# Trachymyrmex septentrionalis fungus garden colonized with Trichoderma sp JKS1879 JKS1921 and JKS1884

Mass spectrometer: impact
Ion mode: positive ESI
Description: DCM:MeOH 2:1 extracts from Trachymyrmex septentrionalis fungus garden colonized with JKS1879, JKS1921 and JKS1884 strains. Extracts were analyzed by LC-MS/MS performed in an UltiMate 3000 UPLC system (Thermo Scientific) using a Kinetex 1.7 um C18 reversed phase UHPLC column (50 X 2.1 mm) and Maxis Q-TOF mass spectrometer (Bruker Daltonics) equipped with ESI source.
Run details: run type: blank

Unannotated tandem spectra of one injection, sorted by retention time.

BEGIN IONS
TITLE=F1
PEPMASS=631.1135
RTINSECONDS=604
155.110 5
174.952 6
207.100 5
217.160 5
261.140 4
265.185 5
284.294 7
312.373 5
323.329 8
340.391 9
572.521 5
585.534 5
631.113 100
END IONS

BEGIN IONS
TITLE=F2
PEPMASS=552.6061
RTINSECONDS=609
267.268 23
268.272 4
284.335 5
296.330 70
297.332 16
300.323 7
324.362 4
338.379 5
356.388 49
357.388 10
534.592 13
535.595 3
550.621 79
552.605 100
END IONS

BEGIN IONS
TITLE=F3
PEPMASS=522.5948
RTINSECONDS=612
239.235 4
267.262 1
268.297 8
269.305 1
270.314 4
272.296 2
282.318 1
296.330 9
300.334 2
328.352 3
338.382 1
506.558 2
520.577 6
522.594 100
END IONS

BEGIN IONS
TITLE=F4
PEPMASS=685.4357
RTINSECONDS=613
609.372 1
685.436 100
END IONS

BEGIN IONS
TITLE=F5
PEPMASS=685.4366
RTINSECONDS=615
552.332 1
685.436 100
END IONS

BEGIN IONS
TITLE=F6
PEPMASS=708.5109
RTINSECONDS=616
439.202 22
440.203 5
495.265 95
496.269 28
497.276 6
551.328 100
552.332 32
553.334 6
607.390 78
608.393 31
609.392 7
663.454 41
664.459 15
665.460 6
END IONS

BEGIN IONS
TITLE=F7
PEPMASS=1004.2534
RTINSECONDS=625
223.065 23
299.060 44
355.068 74
356.069 54
357.067 49
359.028 28
360.026 28
361.027 21
371.100 28
372.101 22
373.094 30
374.094 20
429.089 23
1004.245 100
END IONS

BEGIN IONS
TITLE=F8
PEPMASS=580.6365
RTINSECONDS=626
267.263 6
268.299 9
281.294 17
282.279 100
283.278 12
295.299 7
296.331 12
299.305 32
300.326 25
301.326 5
324.361 10
352.388 8
578.632 78
580.636 68
END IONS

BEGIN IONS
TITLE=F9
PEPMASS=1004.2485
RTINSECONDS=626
299.060 43
300.062 30
301.061 28
355.069 85
356.069 59
357.066 55
359.029 35
360.027 47
371.102 38
373.095 28
429.088 42
430.089 30
431.088 25
1004.256 100
END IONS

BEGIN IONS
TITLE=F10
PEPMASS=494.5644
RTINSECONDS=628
241.191 3
242.283 3
268.297 4
282.310 5
284.333 4
300.333 4
326.390 3
338.381 5
342.364 3
407.199 2
426.799 4
478.533 5
492.545 5
494.564 100
END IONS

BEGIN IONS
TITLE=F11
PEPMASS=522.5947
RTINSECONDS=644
268.300 10
269.304 2
270.314 6
282.316 2
284.330 1
296.331 9
300.327 1
328.363 3
352.352 2
354.373 1
370.362 2
506.564 2
520.581 4
522.595 100
END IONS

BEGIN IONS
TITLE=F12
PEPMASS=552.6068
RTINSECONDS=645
267.268 12
268.274 3
282.319 4
284.331 3
296.330 90
297.333 19
300.324 8
338.378 7
356.387 56
357.388 13
534.594 9
535.605 5
550.626 93
552.606 100
END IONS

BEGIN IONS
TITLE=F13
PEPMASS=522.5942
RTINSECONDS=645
268.302 11
270.278 2
270.313 4
282.318 4
296.331 9
298.310 2
300.326 2
328.357 7
352.356 3
370.370 4
506.560 2
507.561 2
520.582 4
522.593 100
END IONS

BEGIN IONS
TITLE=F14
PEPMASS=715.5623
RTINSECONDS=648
135.119 5
184.072 10
193.081 4
433.306 100
434.309 37
577.522 18
578.520 4
657.320 4
658.630 4
715.558 22
END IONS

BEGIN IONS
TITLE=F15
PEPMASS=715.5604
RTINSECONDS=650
157.103 6
184.070 12
185.095 6
239.082 6
243.140 7
311.384 6
313.284 7
433.309 100
434.312 39
481.388 7
577.522 17
578.513 7
712.647 7
715.563 33
END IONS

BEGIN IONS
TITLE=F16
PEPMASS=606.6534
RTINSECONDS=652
267.267 5
284.334 2
296.331 6
297.335 2
323.330 7
340.388 4
352.391 4
355.064 2
356.389 3
590.631 1
590.664 3
591.658 1
604.667 6
606.654 100
END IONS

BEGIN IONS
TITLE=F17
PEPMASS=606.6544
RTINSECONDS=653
267.266 7
269.271 2
284.333 3
296.330 8
301.332 1
323.327 7
328.358 2
338.378 2
340.404 2
352.398 4
590.653 3
591.677 2
604.670 6
606.656 100
END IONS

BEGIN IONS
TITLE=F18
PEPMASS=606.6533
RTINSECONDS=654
267.266 7
284.327 3
296.330 10
323.326 5
340.392 3
352.349 2
352.390 7
353.393 2
370.369 2
590.658 5
604.437 2
604.633 3
604.678 6
606.654 100
END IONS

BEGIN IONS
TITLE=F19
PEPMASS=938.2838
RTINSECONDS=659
223.066 18
237.081 100
238.083 26
299.061 57
300.062 19
355.067 82
356.069 55
357.070 24
359.029 48
360.031 18
371.098 29
373.086 32
429.089 32
445.120 20
END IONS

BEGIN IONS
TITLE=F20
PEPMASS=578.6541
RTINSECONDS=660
267.267 8
268.266 4
268.306 9
270.314 13
271.308 4
295.297 5
296.328 14
300.324 40
323.334 4
324.363 14
326.380 11
352.392 7
576.639 14
578.657 100
END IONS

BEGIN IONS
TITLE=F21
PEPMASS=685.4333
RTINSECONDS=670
123.050 6
219.206 5
239.106 5
300.073 6
315.090 5
355.115 5
370.309 5
429.095 6
520.170 5
617.413 7
646.691 5
685.438 100
END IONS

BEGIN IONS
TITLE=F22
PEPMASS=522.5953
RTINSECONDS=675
240.271 2
267.266 2
268.297 6
270.314 2
285.334 1
296.331 8
297.331 3
300.326 2
323.327 4
324.331 1
328.354 2
356.388 1
520.567 4
522.595 100
END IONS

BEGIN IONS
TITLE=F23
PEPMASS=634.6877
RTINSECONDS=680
111.016 8
270.330 8
284.294 7
312.326 10
312.358 7
326.376 21
327.384 7
338.326 7
353.399 9
356.386 46
357.393 14
632.645 8
632.697 10
634.684 100
END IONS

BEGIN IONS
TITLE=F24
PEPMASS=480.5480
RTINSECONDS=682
256.301 7
268.298 3
282.316 4
284.338 7
286.324 3
299.063 3
300.315 3
338.371 3
356.351 3
356.390 17
357.392 4
404.209 3
478.529 5
480.548 100
END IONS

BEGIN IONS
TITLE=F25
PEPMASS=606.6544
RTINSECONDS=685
267.270 5
282.277 5
284.333 3
296.329 11
299.306 2
310.310 4
323.333 10
324.329 2
327.331 3
352.396 6
356.393 3
590.666 4
604.663 4
606.654 100
END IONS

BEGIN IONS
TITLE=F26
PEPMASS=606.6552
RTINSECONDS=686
267.269 6
282.281 5
284.335 4
296.332 12
299.306 5
310.310 7
323.328 12
326.372 4
327.336 5
328.359 5
352.394 9
590.657 6
604.669 5
606.656 100
END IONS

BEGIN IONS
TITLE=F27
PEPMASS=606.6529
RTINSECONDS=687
267.267 9
282.276 8
296.332 5
297.328 3
299.307 4
310.311 4
323.327 12
324.330 3
340.390 6
352.390 7
356.393 3
590.664 4
604.673 9
606.656 100
END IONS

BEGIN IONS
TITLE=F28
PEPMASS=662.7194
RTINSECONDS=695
95.093 8
282.317 9
284.296 7
300.327 11
311.289 5
322.363 6
340.351 11
340.382 6
396.432 7
495.259 15
607.396 9
618.978 6
660.732 5
662.715 100
END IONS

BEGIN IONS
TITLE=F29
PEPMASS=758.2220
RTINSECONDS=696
167.057 53
184.075 100
225.044 24
239.095 48
240.095 12
281.049 15
299.062 90
300.061 32
344.982 12
355.069 25
359.029 49
360.029 16
415.036 20
429.090 15
END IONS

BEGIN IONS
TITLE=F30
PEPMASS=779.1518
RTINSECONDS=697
135.114 8
146.984 100
167.979 6
184.075 36
575.501 10
577.518 10
578.521 13
597.475 30
598.489 9
599.495 16
721.486 18
723.492 13
724.506 7
779.149 27
END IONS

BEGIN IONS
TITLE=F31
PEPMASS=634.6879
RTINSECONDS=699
123.046 8
207.112 6
226.259 6
256.298 6
283.326 8
300.285 7
323.341 8
326.380 9
327.386 9
356.392 21
357.398 8
618.669 7
632.708 12
634.687 100
END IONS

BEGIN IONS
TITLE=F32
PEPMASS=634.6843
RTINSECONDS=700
133.981 7
139.037 7
284.302 7
310.352 8
323.328 12
326.383 15
338.378 17
340.393 8
341.330 6
356.388 38
357.401 8
366.390 7
632.690 14
634.687 100
END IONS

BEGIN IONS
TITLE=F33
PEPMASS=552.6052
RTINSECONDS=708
267.265 10
282.317 4
296.328 73
297.333 12
300.324 6
301.337 4
314.304 4
338.378 9
356.385 61
357.386 10
534.593 12
535.593 4
550.626 100
552.605 87
END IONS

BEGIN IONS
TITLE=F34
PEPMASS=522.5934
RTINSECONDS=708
268.296 5
269.301 2
270.311 2
282.314 1
284.334 1
296.328 9
300.315 2
324.335 1
328.354 2
329.356 2
506.565 2
520.521 1
520.573 4
522.592 100
END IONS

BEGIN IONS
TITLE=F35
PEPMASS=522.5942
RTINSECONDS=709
239.244 2
268.300 10
269.299 2
270.314 5
272.294 3
282.312 1
284.329 3
296.329 6
297.331 1
328.365 1
356.386 1
506.566 2
520.577 5
522.595 100
END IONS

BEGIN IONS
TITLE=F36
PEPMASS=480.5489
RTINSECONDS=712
121.107 3
197.007 3
228.267 3
284.337 4
293.133 3
310.345 6
312.358 4
321.146 3
328.359 17
356.381 15
357.393 3
478.330 3
478.535 5
480.548 100
END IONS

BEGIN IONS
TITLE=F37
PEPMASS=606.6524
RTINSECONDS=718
267.267 10
268.270 3
284.334 3
296.326 8
298.344 3
300.323 4
323.336 8
324.337 4
328.358 3
352.391 10
590.614 4
604.638 3
604.683 3
606.654 100
END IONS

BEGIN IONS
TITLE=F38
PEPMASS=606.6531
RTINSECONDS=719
267.266 10
282.318 2
284.330 3
286.274 2
296.328 6
297.333 2
323.329 7
324.331 2
328.362 3
340.394 4
352.391 7
590.661 3
604.676 9
606.654 100
END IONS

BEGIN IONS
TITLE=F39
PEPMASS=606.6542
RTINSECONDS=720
267.268 12
282.313 5
284.328 6
296.327 9
297.336 6
300.325 2
323.329 6
324.334 4
352.353 2
352.398 2
590.659 3
591.651 2
604.654 6
606.653 100
END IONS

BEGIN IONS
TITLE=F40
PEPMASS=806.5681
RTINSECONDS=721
146.984 100
467.258 5
504.345 6
601.513 11
602.517 5
603.534 15
623.498 34
624.496 9
625.503 24
626.514 8
747.490 18
748.492 9
749.511 18
806.569 14
END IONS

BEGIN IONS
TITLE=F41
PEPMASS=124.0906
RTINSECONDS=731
95.067 7
97.076 5
107.070 15
121.092 5
122.101 14
124.091 100
END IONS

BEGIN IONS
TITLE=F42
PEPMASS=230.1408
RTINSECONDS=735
104.054 3
107.065 18
108.070 3
124.089 19
131.062 4
147.084 3
148.090 69
149.088 22
150.085 3
172.089 20
173.087 4
189.114 21
190.110 6
230.140 100
END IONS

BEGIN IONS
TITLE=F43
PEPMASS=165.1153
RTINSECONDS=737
107.037 5
107.065 27
108.048 6
108.066 10
116.973 5
122.107 7
123.101 5
124.091 100
125.095 14
148.092 9
149.094 6
163.100 13
END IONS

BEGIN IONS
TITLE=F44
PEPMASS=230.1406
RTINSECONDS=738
107.065 30
108.072 2
121.081 2
124.090 42
125.093 6
131.062 3
148.089 32
149.085 16
172.090 13
173.092 3
189.116 21
190.114 6
201.103 2
230.141 100
END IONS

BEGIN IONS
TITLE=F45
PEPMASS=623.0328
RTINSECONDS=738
331.953 12
351.958 9
393.970 24
395.965 8
413.975 14
415.970 15
455.987 18
457.981 9
475.992 21
477.988 42
540.006 100
541.010 10
558.015 32
623.031 96
END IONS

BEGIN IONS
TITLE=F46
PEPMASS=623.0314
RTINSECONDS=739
289.943 10
331.953 16
351.958 8
393.969 23
413.975 15
415.971 13
455.987 17
475.993 23
477.990 34
478.991 6
540.006 100
541.003 11
558.015 32
623.032 100
END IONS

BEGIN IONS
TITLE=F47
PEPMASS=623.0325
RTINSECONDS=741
289.941 6
331.956 11
351.959 8
393.969 20
413.976 16
415.973 16
455.988 19
457.983 6
475.995 28
477.988 38
540.006 100
541.010 11
558.016 28
623.031 90
END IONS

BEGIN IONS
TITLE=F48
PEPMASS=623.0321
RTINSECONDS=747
289.944 7
331.954 15
351.959 10
353.956 7
393.970 24
413.977 15
415.971 15
455.986 22
475.992 28
477.988 42
540.006 100
541.008 14
558.017 35
623.031 97
END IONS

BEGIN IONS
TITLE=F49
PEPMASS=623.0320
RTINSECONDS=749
289.942 7
331.953 13
351.961 10
393.970 21
413.976 13
415.970 15
455.986 19
457.983 7
475.994 23
477.988 40
540.005 100
541.009 11
558.017 33
623.031 98
END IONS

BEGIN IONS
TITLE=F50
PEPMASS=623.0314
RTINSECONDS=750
289.942 7
331.953 12
351.959 11
393.970 22
413.975 15
415.971 15
455.988 21
457.981 7
475.992 24
477.987 41
540.006 100
541.007 12
558.017 35
623.033 92
END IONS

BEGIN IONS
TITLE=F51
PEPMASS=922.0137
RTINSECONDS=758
178.972 5
250.936 7
266.919 5
277.885 4
306.941 7
487.759 5
510.856 5
543.201 5
622.029 23
623.027 4
679.997 4
729.944 5
810.336 5
922.017 100
END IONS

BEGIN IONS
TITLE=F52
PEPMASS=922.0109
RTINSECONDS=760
134.991 3
301.143 6
491.692 3
535.679 3
544.305 4
584.617 3
622.038 16
623.044 3
705.992 7
789.990 3
807.209 3
823.917 3
878.048 3
922.015 100
END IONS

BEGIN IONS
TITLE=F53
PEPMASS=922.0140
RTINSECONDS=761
202.975 3
280.964 3
286.891 3
459.117 3
511.853 3
516.156 3
562.225 3
596.792 3
622.026 20
637.967 3
645.667 3
706.014 3
789.992 4
922.013 100
END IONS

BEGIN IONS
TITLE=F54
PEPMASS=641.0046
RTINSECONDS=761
222.929 8
246.921 7
250.938 10
282.880 7
309.956 8
310.976 7
508.741 7
522.166 6
525.157 7
540.003 6
602.022 100
603.031 19
622.027 28
641.013 22
END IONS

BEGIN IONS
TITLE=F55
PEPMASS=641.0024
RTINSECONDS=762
230.890 5
386.908 5
422.230 6
433.999 5
490.657 6
500.737 5
514.758 5
536.761 7
563.022 5
571.825 5
593.695 6
602.023 100
603.030 18
622.030 12
END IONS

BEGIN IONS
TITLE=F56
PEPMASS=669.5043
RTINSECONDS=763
250.940 4
255.007 4
330.983 3
476.007 4
540.019 4
553.671 3
554.351 3
560.853 3
582.028 4
602.019 26
603.032 6
622.034 100
623.032 16
641.002 3
END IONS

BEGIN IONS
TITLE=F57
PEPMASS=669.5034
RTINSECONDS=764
230.896 3
301.011 3
309.989 3
449.343 3
519.996 4
521.762 3
528.662 3
540.015 6
582.013 3
602.017 23
603.020 4
621.921 6
622.028 100
623.027 19
END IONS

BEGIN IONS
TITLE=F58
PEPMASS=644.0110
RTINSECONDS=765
331.218 7
334.782 8
344.943 7
455.993 11
538.009 11
540.004 16
541.022 8
602.022 92
603.031 10
617.971 8
622.030 12
637.951 9
639.022 9
644.008 100
END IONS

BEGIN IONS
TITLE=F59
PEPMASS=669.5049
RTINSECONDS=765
154.944 3
250.941 3
478.998 3
485.166 3
525.129 3
539.999 12
558.018 4
582.012 5
602.024 16
603.034 4
622.029 100
623.036 24
648.996 6
649.472 4
END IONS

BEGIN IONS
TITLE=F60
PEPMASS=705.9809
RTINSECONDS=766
152.978 7
440.737 7
470.959 7
506.296 6
545.340 9
561.929 6
602.022 52
622.018 12
643.960 6
644.011 100
645.023 13
646.944 6
685.967 7
705.979 28
END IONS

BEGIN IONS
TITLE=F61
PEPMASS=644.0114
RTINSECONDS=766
309.954 9
393.959 8
518.005 11
521.989 11
539.945 8
540.012 10
545.449 9
562.010 11
582.010 12
582.058 11
602.024 88
623.045 10
639.984 8
644.008 100
END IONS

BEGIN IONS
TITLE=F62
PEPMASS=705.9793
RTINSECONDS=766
285.948 6
294.938 7
337.196 7
411.215 6
454.220 6
488.754 6
531.134 8
565.386 6
602.019 25
622.022 33
644.011 100
645.014 7
657.976 7
685.972 6
END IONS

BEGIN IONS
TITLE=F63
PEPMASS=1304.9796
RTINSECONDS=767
622.034 44
683.955 10
701.895 8
701.959 100
702.964 18
703.963 52
704.966 10
711.961 12
713.945 7
724.994 8
835.957 8
870.823 6
1027.938 8
1304.999 38
END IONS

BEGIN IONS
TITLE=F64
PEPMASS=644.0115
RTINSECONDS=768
101.999 10
202.948 8
248.979 9
264.955 10
388.762 10
393.976 13
519.998 10
562.007 19
582.018 23
602.026 74
603.033 17
622.021 20
623.030 11
644.014 100
END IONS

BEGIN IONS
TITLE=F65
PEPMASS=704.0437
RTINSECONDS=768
133.973 7
210.055 6
224.950 6
357.014 6
602.026 24
602.337 8
603.023 7
609.683 5
622.043 12
644.005 100
645.034 23
679.968 7
685.996 8
697.984 6
END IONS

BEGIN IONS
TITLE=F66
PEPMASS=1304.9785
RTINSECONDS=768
622.028 50
623.029 20
634.380 8
683.944 18
685.936 7
701.965 100
702.962 12
703.960 62
705.924 6
712.959 7
780.171 8
885.763 7
938.775 8
1304.995 33
END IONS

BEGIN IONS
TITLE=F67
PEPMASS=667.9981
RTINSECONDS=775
226.040 3
244.015 3
315.007 3
540.000 8
602.017 21
603.031 2
621.210 2
621.893 3
622.032 100
623.036 13
624.046 4
641.032 3
641.520 2
648.991 4
END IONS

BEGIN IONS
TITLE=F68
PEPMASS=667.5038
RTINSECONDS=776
331.953 3
353.954 4
455.981 5
478.005 3
478.990 4
540.010 12
541.006 4
558.016 3
602.028 14
603.013 7
609.060 3
622.029 100
623.024 10
649.017 4
END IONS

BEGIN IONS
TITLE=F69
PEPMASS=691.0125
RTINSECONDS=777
455.982 9
457.982 9
477.985 12
520.000 24
540.004 67
540.992 10
541.019 9
582.015 22
602.024 100
603.020 10
622.026 11
638.992 8
648.986 13
673.954 13
END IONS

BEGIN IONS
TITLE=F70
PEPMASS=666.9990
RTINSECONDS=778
454.184 2
478.024 3
540.004 6
602.029 11
621.949 3
622.030 100
623.035 11
641.019 4
648.990 4
END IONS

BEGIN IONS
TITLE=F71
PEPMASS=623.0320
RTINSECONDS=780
289.942 7
331.953 11
351.957 8
393.969 21
413.976 13
415.971 16
455.986 21
457.983 7
475.991 21
477.988 38
540.004 100
541.007 11
558.015 34
623.031 100
END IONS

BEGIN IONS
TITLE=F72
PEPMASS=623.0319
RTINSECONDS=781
289.944 6
331.952 11
351.960 8
393.969 22
413.977 15
415.973 14
455.986 20
457.986 5
475.993 22
477.988 41
540.005 100
541.007 12
558.017 31
623.031 94
END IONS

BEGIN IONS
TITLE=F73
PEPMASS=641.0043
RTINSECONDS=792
269.940 6
280.160 5
455.977 5
518.013 8
538.008 5
539.734 4
540.004 5
562.011 12
582.025 8
601.915 4
602.023 100
603.034 28
622.018 5
641.003 15
END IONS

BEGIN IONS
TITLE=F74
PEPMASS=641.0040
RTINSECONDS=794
204.979 3
393.969 4
402.136 3
447.924 5
517.996 5
520.026 4
540.009 5
582.023 6
602.023 100
603.022 20
622.034 9
637.999 4
640.998 9
END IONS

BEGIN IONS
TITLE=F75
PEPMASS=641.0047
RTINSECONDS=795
227.958 6
353.969 5
455.978 9
474.147 5
481.007 5
517.992 7
531.718 5
539.997 10
549.654 6
582.008 5
582.062 7
601.916 5
602.018 100
603.033 15
END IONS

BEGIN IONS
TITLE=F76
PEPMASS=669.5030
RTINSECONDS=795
210.147 3
369.242 3
475.995 3
540.009 5
558.000 6
602.025 14
603.039 5
622.028 100
623.031 13
638.984 5
641.010 3
647.973 3
648.996 5
649.478 4
END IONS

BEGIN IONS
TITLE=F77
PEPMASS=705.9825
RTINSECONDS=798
201.004 5
477.932 5
491.698 5
518.006 5
562.010 6
602.016 39
603.021 8
622.029 5
644.003 100
645.013 17
705.977 45
END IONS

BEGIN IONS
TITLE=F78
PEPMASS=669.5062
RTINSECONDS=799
245.933 3
340.886 3
387.231 3
407.218 4
455.993 3
540.003 5
582.014 3
602.027 16
612.817 3
622.028 100
623.029 19
624.060 6
641.029 3
650.113 3
END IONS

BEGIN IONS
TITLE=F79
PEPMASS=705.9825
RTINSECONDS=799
138.998 8
484.759 6
539.994 10
582.001 9
602.030 62
603.029 10
618.003 6
622.024 11
637.961 7
644.010 100
645.019 28
678.028 8
685.995 7
705.992 57
END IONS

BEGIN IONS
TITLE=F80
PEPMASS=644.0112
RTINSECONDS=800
106.046 6
123.999 10
206.973 9
349.023 6
435.982 6
457.011 7
522.004 11
538.017 6
564.026 6
582.005 14
602.028 43
603.021 14
619.956 6
644.012 100
END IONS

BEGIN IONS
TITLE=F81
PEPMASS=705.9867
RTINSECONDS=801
442.916 7
538.040 8
540.029 8
581.970 9
600.043 9
602.028 40
603.029 7
622.033 8
628.163 7
644.012 100
645.012 18
645.085 7
685.973 15
705.983 86
END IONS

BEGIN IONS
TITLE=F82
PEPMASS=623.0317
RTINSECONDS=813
289.942 7
331.953 13
351.960 9
393.970 23
413.976 14
415.971 14
455.986 20
457.981 7
475.994 24
477.989 38
540.006 100
541.010 9
558.016 34
623.033 89
END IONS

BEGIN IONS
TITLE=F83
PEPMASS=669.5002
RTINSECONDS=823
157.088 7
296.925 6
343.001 7
355.065 6
517.989 6
519.997 6
540.010 14
602.013 7
603.017 7
603.089 6
622.030 100
623.032 14
624.017 10
649.515 6
END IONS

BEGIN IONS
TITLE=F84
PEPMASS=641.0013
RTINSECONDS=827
334.906 4
337.212 6
455.998 4
478.005 6
538.018 4
540.012 9
562.007 5
582.034 6
583.016 4
602.024 100
603.018 5
622.052 4
637.974 7
641.006 9
END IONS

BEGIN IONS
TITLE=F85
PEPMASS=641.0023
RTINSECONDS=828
118.002 6
455.985 6
457.975 7
475.923 4
496.021 5
518.011 9
519.982 5
538.003 5
540.003 7
582.022 7
602.026 100
603.020 21
637.934 6
640.998 19
END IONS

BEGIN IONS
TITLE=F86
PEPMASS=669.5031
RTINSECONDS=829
262.934 5
537.921 5
540.009 11
553.202 4
558.031 4
582.011 9
602.008 8
602.041 13
621.884 4
621.974 11
622.030 100
623.039 17
630.998 5
641.002 10
END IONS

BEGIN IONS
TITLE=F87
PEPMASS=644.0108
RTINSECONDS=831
120.003 6
167.999 7
309.977 6
319.992 6
518.004 18
562.002 6
582.018 15
583.049 6
602.024 100
617.977 6
622.022 10
639.955 6
640.011 7
644.013 86
END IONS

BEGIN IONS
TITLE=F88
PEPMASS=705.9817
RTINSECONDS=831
223.066 6
309.966 7
518.016 5
582.017 15
602.025 35
642.813 6
643.935 8
644.013 100
645.003 25
646.029 6
659.962 6
678.009 13
685.977 8
705.981 57
END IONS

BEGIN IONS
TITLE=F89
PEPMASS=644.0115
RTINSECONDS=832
235.939 6
435.978 6
455.984 15
518.034 7
537.998 10
540.007 14
582.014 13
601.966 11
602.031 56
603.019 19
618.003 6
622.028 8
639.962 6
644.012 100
END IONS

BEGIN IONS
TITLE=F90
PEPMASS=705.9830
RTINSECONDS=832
330.900 6
519.354 5
537.948 5
602.029 45
603.031 9
603.076 7
622.025 7
639.938 6
644.011 100
645.011 12
646.017 8
685.975 11
703.974 9
705.984 73
END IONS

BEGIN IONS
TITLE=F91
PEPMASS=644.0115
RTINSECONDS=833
310.999 9
340.984 6
454.007 8
456.005 9
457.973 9
518.009 9
542.005 15
561.990 7
562.013 8
602.018 83
603.036 16
622.038 9
639.978 9
644.013 100
END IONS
